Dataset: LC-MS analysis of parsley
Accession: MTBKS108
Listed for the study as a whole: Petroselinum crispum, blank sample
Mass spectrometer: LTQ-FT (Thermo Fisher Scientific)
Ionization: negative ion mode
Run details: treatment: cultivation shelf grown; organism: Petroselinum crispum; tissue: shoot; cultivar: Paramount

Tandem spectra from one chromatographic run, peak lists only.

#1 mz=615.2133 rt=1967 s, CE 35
m/z:
263.9068, 265.1479, 307.2209, 307.8291, 308.9453, 454.4216, 495.4873, 573.1234, 598.3187, 599.3296
abundance:
8755, 5449, 4041, 5088, 3723, 3850, 8350, 10000, 8848, 5737

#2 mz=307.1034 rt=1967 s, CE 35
m/z:
173.0342, 178.9932, 189.0510, 191.2266, 215.0426, 247.1186, 262.9070, 265.1386, 269.2210, 291.0432
abundance:
2703, 1295, 1118, 1942, 3250, 10000, 5024, 8462, 1997, 3523

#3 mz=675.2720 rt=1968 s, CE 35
m/z:
264.2156, 280.2455, 352.1902, 488.6758, 561.3898, 590.3547, 631.7327, 632.5443, 640.1843, 658.0856
abundance:
4583, 2715, 2844, 2849, 2465, 5371, 4326, 2098, 7480, 10000

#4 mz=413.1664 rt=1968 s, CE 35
m/z:
251.2906, 270.9685, 279.9146, 367.2027, 381.2734, 383.2453, 394.7997
abundance:
1024, 314, 556, 10000, 523, 352, 402

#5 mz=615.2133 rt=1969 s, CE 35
m/z:
307.8230, 383.2139, 411.3950, 455.1570, 485.0994, 495.0529, 530.6912, 531.3259, 571.1648, 599.3948
abundance:
6196, 5596, 7461, 9082, 5229, 7759, 10000, 9521, 5293, 9487

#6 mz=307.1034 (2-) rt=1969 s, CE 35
m/z:
177.1406, 190.7675, 195.0930, 217.1282, 247.2498, 265.2007, 273.5487, 281.1671, 291.2249, 293.9050
abundance:
931, 276, 4084, 323, 783, 10000, 1747, 662, 1078, 1448

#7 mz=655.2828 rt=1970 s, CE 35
m/z:
303.3393, 345.0233, 347.1271, 376.8973, 402.9945, 460.4506, 570.2737, 610.6364, 611.4470, 637.1600
abundance:
3008, 2411, 10000, 3452, 2751, 3362, 3477, 3027, 5552, 7979

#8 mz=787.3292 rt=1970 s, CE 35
m/z:
346.1914, 347.2914, 437.1467, 438.2668, 439.1719, 440.1471, 479.2762, 611.2065, 625.3077, 769.4869
abundance:
431, 263, 555, 436, 1848, 878, 10000, 248, 321, 260

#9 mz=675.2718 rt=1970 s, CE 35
m/z:
241.9745, 306.7130, 307.9754, 368.3224, 388.4241, 432.4326, 486.2184, 540.5004, 565.9422, 658.2819
abundance:
2468, 3762, 1835, 5801, 6670, 3054, 10000, 4199, 3115, 8242

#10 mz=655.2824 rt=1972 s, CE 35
m/z:
314.3199, 397.3161, 475.4449, 511.1351, 521.6661, 595.0005, 611.2435, 637.2136
abundance:
798, 1583, 4800, 2107, 2054, 1653, 2047, 10000

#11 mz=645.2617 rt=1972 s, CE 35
m/z:
307.1956, 451.3621, 469.4205, 539.3144, 565.4575, 583.4939, 585.2358, 609.3795, 627.3876
abundance:
1172, 1014, 8374, 269, 273, 372, 891, 448, 10000

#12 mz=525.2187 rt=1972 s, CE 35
m/z:
157.0012, 175.1194, 335.1401, 349.3453, 439.2034, 465.3231, 479.1728, 481.1911, 489.3388, 507.3278
abundance:
653, 889, 10000, 773, 610, 1863, 1981, 1458, 1057, 9761

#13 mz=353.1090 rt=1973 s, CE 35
m/z:
124.9817, 160.8460, 191.0630, 221.0554, 261.0377, 265.2476, 293.1181, 307.1324, 334.2355, 335.1290
abundance:
796, 946, 1984, 10000, 1207, 2396, 1052, 1392, 1072, 884

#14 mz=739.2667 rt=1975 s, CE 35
m/z:
262.9658, 306.9410, 431.2708
abundance:
417, 367, 10000

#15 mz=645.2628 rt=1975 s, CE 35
m/z:
307.2861, 451.3206, 469.3480, 527.4960, 565.3985, 585.3950, 609.4830, 627.4122
abundance:
1190, 1057, 8623, 249, 638, 817, 458, 10000

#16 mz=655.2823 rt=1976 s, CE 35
m/z:
387.1087, 389.0272, 421.2167, 569.4277, 611.9882, 637.6245
abundance:
1082, 2893, 5288, 4324, 2078, 10000

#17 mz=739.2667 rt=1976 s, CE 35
m/z:
263.0007, 263.9461, 305.9554, 431.3781, 432.2688, 598.5845, 609.5036, 650.4013, 662.5390, 722.6161
abundance:
336, 586, 296, 7490, 10000, 306, 438, 399, 346, 322

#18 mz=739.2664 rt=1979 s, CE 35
m/z:
262.9837, 306.6775, 431.2379
abundance:
453, 357, 10000

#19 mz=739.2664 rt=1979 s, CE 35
m/z:
263.0020, 431.2114, 432.3243
abundance:
499, 10000, 934

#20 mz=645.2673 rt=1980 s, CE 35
m/z:
307.2888, 451.3403, 469.3036, 527.2738, 539.3242, 565.3615, 583.4641, 585.3316, 609.4674, 627.3539
abundance:
1333, 1501, 8340, 209, 392, 465, 414, 958, 383, 10000

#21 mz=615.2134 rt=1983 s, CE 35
m/z:
263.1268, 417.6785, 421.2798, 432.0328, 499.4413, 520.0180, 555.5443, 572.3317, 577.3309, 597.7615
abundance:
5352, 2771, 6396, 2107, 7793, 7617, 7397, 2554, 10000, 2284

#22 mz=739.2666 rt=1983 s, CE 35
m/z:
263.0861, 307.0039, 431.2514
abundance:
482, 205, 10000

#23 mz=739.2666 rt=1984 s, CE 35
m/z:
263.0348, 306.9762, 431.2667
abundance:
394, 200, 10000

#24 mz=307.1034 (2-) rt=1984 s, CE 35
m/z:
113.0507, 160.8013, 181.0297, 189.1714, 218.7424, 234.2043, 263.0622, 273.1414, 279.2153, 289.2082
abundance:
2583, 2922, 1970, 3525, 2605, 2335, 8340, 7920, 2395, 10000

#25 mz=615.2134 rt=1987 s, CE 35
m/z:
262.8491, 264.1255, 307.0030, 358.4380, 481.7695, 484.5441, 572.4747, 591.8613, 598.5386, 599.2936
abundance:
8794, 3806, 6318, 6338, 2766, 3416, 10000, 2690, 4387, 8999

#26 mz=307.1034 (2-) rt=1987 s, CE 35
m/z:
127.1490, 132.9826, 136.9621, 215.0483, 233.3662, 247.0172, 263.2882, 275.3659, 288.3294, 289.3692
abundance:
1385, 3279, 2416, 4197, 1484, 6221, 4150, 10000, 2170, 5059

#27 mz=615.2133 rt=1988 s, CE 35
m/z:
259.1816, 263.1021, 306.0920, 321.3973, 468.9422, 499.3601, 543.5327, 571.5996, 593.3259, 597.5766
abundance:
2201, 956, 1355, 2063, 995, 3748, 1885, 10000, 5210, 5122

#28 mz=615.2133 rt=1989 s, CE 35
m/z:
263.1644, 264.0796, 453.9832, 482.4906, 499.4718, 554.2271, 572.2457, 585.3964, 597.4005, 598.4401
abundance:
1967, 1797, 3169, 2469, 4607, 2122, 5527, 2161, 6230, 10000

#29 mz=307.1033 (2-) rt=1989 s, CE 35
m/z:
121.0331, 136.0076, 136.9806, 189.0663, 196.9917, 255.2634, 260.9324, 263.1545, 273.1609, 288.9604
abundance:
3870, 5215, 4404, 10000, 3750, 5601, 5503, 4780, 3452, 9893

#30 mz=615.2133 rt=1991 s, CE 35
m/z:
283.2076, 410.0907, 443.2288, 455.3693, 499.3084, 500.5112, 542.3804, 572.1365, 597.8807, 598.5987
abundance:
1853, 2379, 2441, 1442, 1873, 1708, 1090, 10000, 3113, 3721

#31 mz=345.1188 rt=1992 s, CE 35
m/z:
299.1280
abundance:
10000

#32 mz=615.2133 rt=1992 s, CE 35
m/z:
333.2379, 500.4156, 515.5457, 526.5937, 571.5499, 573.2739, 587.4008, 598.5453, 599.2612, 607.7001
abundance:
1565, 1357, 881, 1338, 1033, 1238, 1970, 4468, 10000, 6187

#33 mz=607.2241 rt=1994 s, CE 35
m/z:
431.2968, 489.0908, 520.3384, 523.3896, 526.5091, 546.6356, 562.6102, 563.3145, 588.4315, 589.2590
abundance:
2717, 627, 798, 1187, 839, 1011, 858, 10000, 911, 2047

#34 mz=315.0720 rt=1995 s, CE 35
m/z:
108.9603, 135.0406, 152.9758
abundance:
337, 268, 10000

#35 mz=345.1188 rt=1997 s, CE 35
m/z:
299.2225
abundance:
10000

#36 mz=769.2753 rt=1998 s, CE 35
m/z:
293.2028, 337.0323, 431.3269, 604.4684, 701.0838, 709.2430, 724.5196, 751.3399
abundance:
450, 384, 10000, 244, 220, 612, 239, 291

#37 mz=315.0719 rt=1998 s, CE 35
m/z:
109.0208, 134.9643, 152.9258, 241.1111
abundance:
262, 370, 10000, 207

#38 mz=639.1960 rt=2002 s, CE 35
m/z:
315.0562, 463.1658, 505.5159, 509.1011, 549.2980, 551.1261, 553.2237, 575.0322, 595.4329, 621.4437
abundance:
3577, 2183, 2231, 2795, 7622, 2056, 10000, 5962, 6475, 3066

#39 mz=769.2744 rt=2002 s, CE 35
m/z:
293.2595, 410.3765, 431.3071, 461.3663, 620.9036, 635.6910, 683.1906, 709.2847, 725.4562, 751.3790
abundance:
536, 230, 10000, 277, 317, 251, 356, 2111, 314, 303

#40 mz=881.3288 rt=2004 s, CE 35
m/z:
405.1787, 428.8829, 430.0367, 431.3314, 449.0471, 455.2950, 752.3161, 775.2638, 850.6788, 863.1085
abundance:
8262, 3093, 3186, 4922, 10000, 3325, 3689, 2908, 2949, 7808

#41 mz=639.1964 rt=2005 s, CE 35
m/z:
252.7485, 304.8888, 463.4733, 481.9724, 523.3077, 553.0899, 594.2148, 595.2626, 620.3054, 621.3587
abundance:
1646, 1703, 2244, 1862, 3667, 3228, 1624, 10000, 3442, 4163

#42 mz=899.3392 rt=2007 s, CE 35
m/z:
345.2263, 405.2275, 406.0148, 448.4888, 449.1122, 547.2402, 811.5870, 825.3392, 854.6329, 880.4684
abundance:
1865, 10000, 375, 2472, 3477, 427, 308, 312, 374, 344

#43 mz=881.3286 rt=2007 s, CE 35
m/z:
250.2162, 268.1008, 405.1787, 448.4111, 449.1263, 552.8621, 559.5483, 751.4335, 759.4351, 795.0748
abundance:
3733, 1749, 10000, 2373, 2893, 2198, 4231, 4951, 2214, 5239

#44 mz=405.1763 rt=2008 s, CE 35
m/z:
155.0276, 160.8715, 220.9563, 243.0946, 267.1302, 317.1852, 345.2352, 359.1974, 363.1749
abundance:
333, 471, 276, 1394, 735, 2649, 10000, 311, 2336

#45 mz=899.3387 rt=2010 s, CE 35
m/z:
345.3763, 375.0445, 405.2029, 448.3522, 448.9869, 570.2544, 715.3345, 719.2510, 723.3514, 855.4067
abundance:
800, 278, 10000, 418, 3242, 265, 272, 306, 407, 304

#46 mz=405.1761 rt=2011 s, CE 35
m/z:
160.9252, 220.9250, 243.0009, 267.1707, 297.1389, 317.1762, 345.1928, 359.2013, 363.3100, 387.1478
abundance:
458, 317, 339, 764, 224, 1166, 10000, 273, 1635, 299

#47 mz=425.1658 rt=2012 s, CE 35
m/z:
159.0935, 262.2398, 291.1231, 293.2396, 365.3681, 377.3170, 379.2616, 380.9558, 383.3257, 407.2361
abundance:
345, 314, 474, 1661, 999, 347, 10000, 505, 493, 1709

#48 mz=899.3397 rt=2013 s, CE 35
m/z:
345.1761, 363.1880, 405.2165, 449.0942, 753.4816, 811.1104, 813.0194, 854.4223, 855.4996, 877.6679
abundance:
1835, 1230, 10000, 5845, 424, 743, 1039, 636, 1582, 516

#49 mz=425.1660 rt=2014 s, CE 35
m/z:
263.1753, 293.2375, 331.3320, 365.3283, 379.2741, 383.2382, 407.3308
abundance:
442, 378, 210, 226, 10000, 332, 302

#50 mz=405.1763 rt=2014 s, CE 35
m/z:
161.0313, 243.1281, 267.1410, 317.2235, 345.2641, 359.2295, 363.3076, 387.2850
abundance:
468, 318, 856, 1180, 10000, 239, 2240, 271

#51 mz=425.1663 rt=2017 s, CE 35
m/z:
379.3117
abundance:
10000

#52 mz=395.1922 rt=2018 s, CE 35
m/z:
215.1032, 233.0102, 249.0212, 309.1721, 335.1642, 349.2106, 351.3080, 353.2376, 359.2905, 377.2113
abundance:
720, 906, 593, 659, 3367, 10000, 892, 9121, 846, 3965

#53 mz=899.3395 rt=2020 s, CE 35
m/z:
345.3253, 363.3421, 373.3624, 405.2025, 406.1525, 448.9927, 810.9455, 854.7589, 856.4389, 881.2913
abundance:
1317, 391, 246, 10000, 266, 5894, 314, 398, 291, 440

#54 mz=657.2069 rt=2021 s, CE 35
m/z:
464.9841, 479.3035, 481.3007, 517.3921, 563.3536, 595.1596, 604.1290, 612.6373, 639.3221, 640.2964
abundance:
5283, 5054, 10000, 5225, 5166, 8169, 7368, 6279, 6021, 6885

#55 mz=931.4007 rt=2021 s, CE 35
m/z:
405.2593, 449.0235, 450.1664, 481.4365, 527.5620, 726.7491, 844.1330, 887.2358, 912.1037, 913.3166
abundance:
10000, 2568, 6167, 5063, 3472, 8955, 2164, 2866, 3469, 8462

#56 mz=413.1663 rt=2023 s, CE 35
m/z:
137.0975, 208.8924, 279.2949, 337.2675, 367.3076, 369.1394
abundance:
428, 319, 229, 331, 10000, 219

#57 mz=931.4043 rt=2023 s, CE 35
m/z:
405.2435, 446.1788, 449.2263, 465.4521, 501.2104, 595.4171, 845.2831, 887.1962, 912.6232, 913.3834
abundance:
9395, 6797, 2390, 3167, 2441, 3738, 2454, 3994, 10000, 6001

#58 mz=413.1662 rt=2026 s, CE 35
m/z:
367.2581
abundance:
10000

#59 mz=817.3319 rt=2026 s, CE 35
m/z:
329.2338, 335.3027, 405.0920, 448.7077, 653.3416, 753.8431, 769.5245, 773.5250, 798.5190, 799.2562
abundance:
6133, 4028, 9268, 4878, 3333, 3113, 10000, 6660, 8179, 2891

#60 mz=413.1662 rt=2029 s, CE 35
m/z:
367.2821
abundance:
10000
